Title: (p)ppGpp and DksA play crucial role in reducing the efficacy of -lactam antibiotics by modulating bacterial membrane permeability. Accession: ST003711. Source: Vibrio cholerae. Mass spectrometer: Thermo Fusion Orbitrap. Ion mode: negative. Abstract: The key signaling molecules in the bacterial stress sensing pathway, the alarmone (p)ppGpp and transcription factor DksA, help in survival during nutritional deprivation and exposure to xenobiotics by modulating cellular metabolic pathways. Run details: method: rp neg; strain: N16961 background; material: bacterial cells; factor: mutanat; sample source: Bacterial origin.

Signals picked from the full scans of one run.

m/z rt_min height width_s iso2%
82.9717 13.47 3.1e4 69 -
438.5843 13.47 5.6e3 46 -
184.9503 13.47 3.9e3 25 -
357.8731 13.47 3.3e3 20 -
123.0198 13.47 2.9e3 16 -
367.9068 13.47 2.9e3 11 -
221.9029 13.50 4.5e3 16 -
181.9471 13.50 3.5e3 36 -
181.9376 13.50 3.4e3 23 -
208.9415 13.50 3.0e3 27 -
260.9321 13.50 2.9e3 12 -
406.9034 13.53 4.7e3 61 -
249.9050 13.53 3.1e3 9 -
344.9114 13.53 3.0e3 14 -
246.8644 13.53 3.0e3 16 -
241.8827 13.56 3.7e3 11 -
269.2124 13.56 2.9e3 19 -
183.0662 13.56 2.4e3 14 -
100.0038 13.59 4.4e3 55 -
237.9078 13.59 2.7e3 12 -
134.0471 13.62 2.8e4 14 -
155.0713 13.62 3.7e3 14 -
228.9634 13.62 3.4e3 16 -
292.9584 13.62 3.3e3 48 -
102.0276 13.62 3.2e3 19 -
440.8895 13.62 3.0e3 23 -
209.0043 13.62 2.5e3 18 -
416.8470 13.65 3.0e3 11 -
308.9164 13.68 5.3e3 23 -
365.8888 13.68 3.1e3 19 -
112.0039 13.68 3.0e3 16 -
220.8451 13.68 2.8e3 16 -
128.9594 13.71 2.5e4 14 -
187.9343 13.71 4.9e3 19 -
232.9445 13.71 4.0e3 25 -
169.0869 13.71 3.9e3 12 -
266.8510 13.71 3.9e3 14 -
254.9265 13.71 3.8e3 11 -
194.9886 13.71 3.6e3 16 -
307.8959 13.71 3.1e3 39 -
145.9496 13.71 2.7e3 11 -
247.8849 13.71 2.4e3 21 -
229.9373 13.71 2.3e3 11 -
365.8838 13.74 5.6e3 9 -
400.9098 13.74 4.2e3 30 -
254.9171 13.74 3.8e3 32 -
321.9045 13.74 3.3e3 14 -
91.0129 13.77 1.3e4 19 -
134.0470 13.80 2.8e4 7 -
528.8435 13.80 3.3e3 19 -
159.8937 13.80 3.3e3 16 -
